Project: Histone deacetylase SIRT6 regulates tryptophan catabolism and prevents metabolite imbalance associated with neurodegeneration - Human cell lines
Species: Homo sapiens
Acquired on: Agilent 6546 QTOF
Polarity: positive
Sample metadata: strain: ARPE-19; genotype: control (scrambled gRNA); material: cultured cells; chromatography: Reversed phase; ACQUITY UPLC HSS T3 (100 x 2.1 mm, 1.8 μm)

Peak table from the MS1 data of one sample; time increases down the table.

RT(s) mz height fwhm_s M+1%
1046 385.291 5.0e4 14 25
1046 82.945 4.7e4 10 -
1046 218.919 4.4e4 10 -
1046 121.974 3.3e4 9 -
1046 410.855 2.4e4 8 -
1046 311.255 2.0e4 14 -
1046 546.829 2.0e4 8 -
1046 478.842 1.9e4 8 -
1046 150.932 1.7e4 9 -
1047 352.897 5.6e4 11 -
1047 420.884 4.9e4 11 -
1047 173.078 4.9e4 30 -
1047 185.114 4.5e4 13 -
1047 284.909 4.1e4 13 -
1047 341.265 2.8e4 14 28
1047 326.876 2.4e4 14 -
1047 614.816 1.8e4 8 -
1047 422.881 1.7e4 10 -
1048 556.859 4.4e4 9 -
1048 488.871 4.2e4 13 -
1048 624.846 3.8e4 8 -
1048 692.833 3.4e4 6 -
1048 760.821 3.2e4 6 -
1048 401.286 2.1e4 15 -
1048 135.003 2.1e4 15 -
1048 354.894 1.8e4 15 -
1048 201.232 1.8e4 11 -
1050 132.003 1.5e5 9 -
1050 362.926 1.3e5 11 -
1050 294.938 1.3e5 11 -
1050 430.913 1.3e5 10 7
1050 498.900 1.0e5 9 10
1050 566.887 9.0e4 6 -
1050 634.874 8.3e4 5 -
1050 702.862 7.4e4 5 -
1050 770.849 6.3e4 5 -
1050 838.837 5.6e4 5 -
1050 65.013 5.5e4 11 -
1050 325.270 4.7e4 11 23
1050 906.824 4.0e4 5 -
1050 974.811 3.3e4 5 -
1050 828.808 2.9e4 6 -
1050 896.794 2.6e4 6 -
1050 964.782 2.4e4 6 -
1050 718.836 2.3e4 6 -
1050 786.823 2.0e4 6 -
1050 854.811 1.8e4 8 -
1050 922.798 1.8e4 6 -
1051 106.950 9.9e4 10 -
1051 242.925 8.7e4 13 -
1051 446.887 4.0e4 11 -
1051 378.899 3.9e4 10 -
1051 174.938 3.7e4 11 -
1051 310.912 3.3e4 11 -
1051 514.874 3.3e4 10 -
1051 582.861 2.7e4 10 -
1051 650.848 2.6e4 9 -
1051 385.270 2.5e4 19 -
1052 79.989 7.2e4 28 -
1052 284.330 6.8e4 6 -
1052 165.113 3.2e4 6 -
1052 174.017 2.4e4 11 -
1052 162.907 2.1e4 25 -
1053 829.482 1.5e5 18 45
1053 312.362 9.7e4 5 24
1053 851.464 6.7e4 16 49
1053 176.139 6.1e4 11 18
1053 141.113 5.9e4 8 -
1053 131.037 5.1e4 8 -
1053 157.108 3.6e4 5 -
1053 194.154 3.6e4 5 -
1053 855.497 3.3e4 18 -
1053 931.526 3.2e4 18 51
1053 879.496 3.2e4 16 64
1053 258.279 2.4e4 6 -
1053 298.346 2.2e4 5 -
1053 877.479 2.1e4 15 41
1055 680.478 1.2e5 11 51
1055 59.060 9.8e4 21 -
1055 408.367 9.7e4 14 26
1055 177.134 9.4e4 10 -
1055 452.393 9.1e4 15 30
1055 496.420 9.0e4 15 29
1055 824.527 8.7e4 16 49
1055 257.147 8.1e4 11 -
1055 663.453 6.9e4 11 46
1055 540.446 6.8e4 15 31
1055 364.341 5.7e4 13 28
1055 904.589 5.3e4 18 55
1055 139.050 5.1e4 9 -
1055 570.456 4.8e4 16 36
1055 720.552 4.1e4 18 49
1055 798.509 3.8e4 15 67
1055 802.513 3.4e4 15 50
1055 350.326 3.3e4 15 -
1055 614.482 2.9e4 18 42
1055 919.451 2.7e4 11 50
1055 628.498 2.5e4 16 42
1055 850.542 2.5e4 16 -
1055 874.541 2.3e4 15 47
1055 857.662 2.2e4 13 63
1055 162.112 2.1e4 8 -
1055 253.140 2.0e4 5 -
1055 987.438 1.7e4 11 51
1056 438.378 7.5e4 16 26
1056 482.404 7.2e4 16 32
1056 394.352 6.9e4 16 22
1056 526.430 6.4e4 16 30
1056 194.117 4.4e4 19 -
1056 584.472 4.4e4 15 35
1056 468.388 4.2e4 18 30
1056 424.362 3.6e4 16 -
1056 512.415 3.3e4 18 -
1056 380.336 3.0e4 16 -
1056 556.441 2.5e4 18 40
1056 957.749 2.2e4 13 71
1056 195.122 1.9e4 20 -
1056 658.508 1.9e4 19 -
1057 931.734 5.1e4 13 58
1057 905.718 3.4e4 13 62
1057 600.467 1.7e4 18 -
1058 272.258 5.3e4 6 -
1058 368.424 1.7e4 10 -
1060 890.748 3.4e4 15 34
1060 294.240 2.9e4 6 -
1060 123.091 2.5e4 85 -
1061 105.954 5.2e4 29 -
1061 140.076 3.4e4 10 -
1062 173.201 5.3e4 11 -
1062 806.492 4.4e4 14 -
1062 834.521 4.0e4 14 50
1062 856.501 2.7e4 18 59
1062 726.511 1.8e4 25 38
1063 103.955 1.1e5 30 -
1063 784.511 8.6e4 14 48
1063 261.087 6.8e4 9 -
1063 782.493 4.1e4 14 44
1063 831.494 3.4e4 19 48
1063 352.054 2.8e4 10 -
1063 810.522 1.8e4 14 46
1063 374.036 1.7e4 10 -
1065 148.060 1.5e5 13 7
1065 239.106 1.5e5 8 10
1065 812.539 1.2e5 11 50
1065 147.076 1.0e5 11 -
1065 330.072 9.4e4 10 14
1065 909.544 7.7e4 19 51
1065 807.499 4.9e4 18 62
1065 840.573 4.3e4 11 53
1065 786.525 3.8e4 15 44
1065 803.466 3.7e4 19 74
1065 116.107 3.3e4 61 -
1065 504.359 2.9e4 15 40
1065 718.536 2.9e4 19 49
1065 758.495 2.6e4 14 46
1065 862.554 2.1e4 11 55
1065 732.480 1.9e4 15 48
1065 734.494 1.9e4 14 54
1065 836.538 1.8e4 14 69
1065 744.552 1.8e4 18 48
1065 697.524 1.7e4 10 43
1065 781.483 1.7e4 16 -
1066 760.510 5.9e4 14 45
1066 547.471 3.9e4 13 39
1066 788.540 3.1e4 13 46
1066 887.562 2.5e4 11 55
1066 762.523 2.4e4 13 -
1066 222.954 1.7e4 8 -
1067 124.087 1.4e5 18 8
1067 182.961 4.9e4 10 14
1067 627.533 1.8e4 11 44
1067 675.542 1.7e4 34 44
1068 258.110 6.0e4 5 -
1068 280.092 5.5e4 5 -
1068 100.112 5.4e4 10 -
1068 158.165 2.1e4 9 -
1070 265.111 3.9e4 9 -
1071 211.946 4.0e4 9 -
1071 131.118 2.2e4 8 -
1071 223.997 2.1e4 18 -
1071 863.419 1.7e4 11 53
1072 380.209 6.5e4 8 25
1072 938.447 2.8e4 10 93
1072 432.213 2.3e4 11 56
1073 113.017 1.5e5 10 -
1073 291.889 1.3e5 8 10
1073 801.904 1.2e5 11 84
1073 98.961 1.2e5 10 -
1073 101.964 9.8e4 9 -
1073 332.915 9.3e4 6 14
1073 174.956 7.8e4 11 -
1073 226.012 7.1e4 9 -
1073 71.990 6.8e4 10 -
1073 74.530 6.5e4 9 -
1073 53.018 5.2e4 8 -
1073 100.957 4.8e4 10 -
1073 202.996 4.7e4 9 -
1073 114.016 4.3e4 10 -
1073 144.990 4.2e4 18 -
1073 147.952 3.9e4 9 -
1073 144.957 3.6e4 9 -
1073 423.742 3.5e4 11 60
1073 94.045 3.5e4 8 -
1073 295.881 3.0e4 8 -
1073 322.887 2.8e4 8 -
1073 71.492 2.7e4 10 -
1073 228.007 2.7e4 9 -
1073 324.883 2.6e4 8 -
1073 336.907 2.6e4 5 -
1073 139.987 2.6e4 9 -
1073 257.939 2.2e4 5 -
1073 115.964 2.2e4 10 -
1073 169.046 2.0e4 9 -
1073 444.255 1.9e4 10 50
1073 204.991 1.8e4 9 -
1073 82.537 1.7e4 8 -
1075 124.964 1.5e5 10 -
1075 93.503 1.4e5 11 -
1075 112.519 1.3e5 10 -
1075 74.032 6.6e4 8 -
1075 126.960 6.2e4 10 -
1075 138.980 5.9e4 10 -
1075 176.953 5.4e4 11 -
1075 284.910 4.4e4 14 26
1075 126.967 4.2e4 10 -
1075 93.005 4.1e4 11 -
1075 952.462 3.2e4 13 84
1075 99.512 2.7e4 9 -
1075 70.495 2.4e4 10 -
1075 72.990 2.1e4 19 -
1075 103.962 2.0e4 9 -
1075 97.953 1.9e4 9 -
1075 114.060 1.7e4 13 -
1076 815.919 1.2e5 13 88
1076 534.938 2.7e4 13 81
1076 288.892 2.5e4 6 -
1076 851.929 2.0e4 11 103
1076 273.916 2.0e4 6 -
1076 256.915 1.7e4 15 -
1077 544.282 2.6e4 14 94
1077 839.914 2.3e4 14 89
1078 110.008 1.3e5 16 -
1078 195.993 8.3e4 14 16
1078 102.034 6.8e4 11 -
1078 806.933 5.6e4 10 80
1078 154.967 4.9e4 13 -
1078 109.521 4.8e4 10 -
1078 87.509 3.5e4 14 -
1078 84.960 3.4e4 11 -
1078 814.420 2.8e4 10 87
1078 83.517 2.7e4 13 -
1078 800.405 2.1e4 10 104
1078 110.509 2.0e4 13 -
1080 82.022 7.8e4 13 -
1080 792.917 4.8e4 11 80
1080 171.959 4.1e4 13 -
1080 68.495 2.8e4 11 -
1080 130.522 1.9e4 15 -
1081 140.068 7.2e4 15 -
1081 814.965 3.1e4 20 80
1082 811.953 5.6e4 16 84
1082 524.370 2.3e4 19 31
1082 949.453 2.1e4 19 -
1083 366.139 1.0e5 31 21
1083 184.073 9.3e4 35 -
1083 787.959 8.2e4 31 57
1083 773.944 5.8e4 33 87
1083 892.980 4.4e4 19 80
1083 947.452 4.0e4 23 87
1083 938.464 2.8e4 20 88
1083 924.501 2.5e4 28 88
1083 639.223 1.8e4 33 -
1083 631.970 1.7e4 20 92
1085 890.654 5.0e4 29 60
1086 980.995 4.1e4 25 102
1086 704.356 3.0e4 29 104
1086 745.249 2.5e4 25 38
1086 910.484 1.8e4 30 67
1087 788.461 7.2e4 30 66
1087 152.477 2.8e4 16 -
1087 933.507 2.7e4 34 63
1087 613.664 2.7e4 30 -
1087 654.333 2.3e4 28 89
1087 116.524 1.8e4 21 -
1089 292.102 5.8e4 31 15
1089 348.070 3.8e4 104 -
1089 96.011 3.3e4 20 -
1089 454.154 3.0e4 33 25
1089 970.982 2.3e4 20 105
1089 181.977 1.9e4 21 -
1090 918.685 4.2e4 30 58
1090 930.481 2.7e4 35 102
1090 946.451 2.0e4 61 93
1091 149.988 9.3e4 20 14
1091 919.491 8.0e4 35 94
1091 140.951 4.8e4 21 -
1091 934.009 2.8e4 36 61
1091 613.330 2.7e4 36 -
1092 613.999 1.9e4 28 -
1094 884.739 2.4e4 30 124
1094 885.743 1.7e4 29 -
1096 917.068 4.2e4 31 29
1097 917.737 2.1e4 29 -
1102 916.398 3.1e4 33 125
1102 758.013 2.0e4 31 131
1104 917.403 3.4e4 29 19
1104 162.907 1.7e4 24 -
1105 172.956 7.7e4 8 -
1105 763.680 3.6e4 31 -
1105 174.955 3.4e4 8 -
1106 764.014 2.3e4 31 -
1106 749.342 2.0e4 30 103
1106 925.742 2.0e4 31 148
1109 241.883 4.1e4 21 21
1109 165.983 2.0e4 24 -
1110 282.910 8.1e4 23 19
1110 763.345 3.0e4 38 40
1117 870.035 2.5e4 30 -
1119 869.892 2.2e4 29 -
1119 870.178 2.1e4 31 -
1119 97.529 1.7e4 54 -
1124 869.748 2.0e4 33 -
1126 870.321 2.1e4 28 -
1141 199.029 4.3e4 96 -
1146 261.490 1.9e4 112 -
1147 141.966 3.6e4 19 -
1150 98.512 3.0e4 61 -
1151 200.994 4.3e4 68 11
1152 110.521 6.8e4 61 -
1154 112.956 5.2e4 84 -
1154 109.022 3.8e4 58 -
1155 81.937 8.1e4 68 -
1155 140.961 4.0e4 89 -
1155 304.891 2.5e4 66 -
1155 247.943 1.9e4 56 -
1156 172.956 1.1e5 107 -
1156 287.888 7.5e4 45 14
1156 181.988 4.9e4 86 -
1156 174.953 4.3e4 86 -
1157 180.989 9.8e4 66 -
1157 142.961 4.5e4 65 -
1159 153.982 4.8e4 73 -
1159 109.943 4.5e4 66 -
1159 113.963 4.3e4 61 -
1160 183.987 1.1e5 66 -
1161 139.963 7.0e4 64 -
1161 328.915 2.3e4 46 -
1161 127.961 1.8e4 41 -
1162 348.946 7.8e4 89 -
1162 97.968 7.7e4 68 -
1162 357.448 2.8e4 100 11
1164 131.929 2.9e4 90 -
1166 147.970 4.9e4 55 -
1166 127.457 2.7e4 55 -
1169 72.937 2.7e4 84 -
1169 336.935 1.9e4 95 -
1171 328.433 2.6e4 83 -
1172 350.932 3.5e4 123 -
1175 351.435 4.5e4 99 -
1177 349.447 2.0e4 84 -
1180 371.949 2.3e4 101 20
1182 117.934 2.8e4 128 -
1184 138.480 1.8e4 68 -
